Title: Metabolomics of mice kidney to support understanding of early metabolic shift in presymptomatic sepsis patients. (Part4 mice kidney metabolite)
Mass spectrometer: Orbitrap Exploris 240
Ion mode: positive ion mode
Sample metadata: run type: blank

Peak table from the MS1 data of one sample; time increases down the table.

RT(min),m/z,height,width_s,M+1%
12.54,350.947,8.1e4,67,-
12.54,97.101,7.4e4,11,-
12.55,103.075,7.8e4,12,-
12.55,193.970,7.5e4,20,-
12.55,197.154,7.4e4,20,-
12.55,469.329,6.6e4,15,-
12.55,469.296,6.0e4,12,-
12.56,98.079,7.7e4,50,-
12.56,113.096,7.1e4,24,-
12.57,143.070,6.9e4,7,-
12.59,200.165,7.9e4,8,-
12.59,365.303,7.0e4,19,-
12.59,528.768,6.8e4,10,-
12.59,193.159,6.4e4,8,-
12.59,229.143,6.1e4,4,-
12.59,556.442,6.1e4,4,-
12.60,466.374,1.5e5,7,-
12.61,135.117,7.4e4,49,-
12.61,127.075,6.8e4,11,-
12.61,153.127,6.5e4,5,-
12.61,73.969,5.6e4,17,-
12.62,716.553,1.1e5,12,-
12.62,111.080,7.5e4,40,-
12.62,143.107,7.2e4,29,-
12.62,472.780,6.6e4,7,-
12.62,609.882,6.5e4,7,-
12.62,503.799,6.3e4,7,-
12.62,564.359,6.3e4,12,-
12.62,716.437,6.1e4,7,-
12.62,328.012,5.5e4,4,-
12.62,452.395,5.4e4,5,-
12.62,133.959,5.2e4,7,-
12.62,106.086,5.1e4,5,-
12.63,172.170,7.7e4,20,-
12.63,517.778,7.4e4,35,-
12.63,673.529,7.0e4,9,-
12.63,197.117,6.4e4,5,-
12.63,670.233,6.3e4,11,-
12.63,67.054,5.9e4,7,-
12.63,185.153,5.1e4,8,-
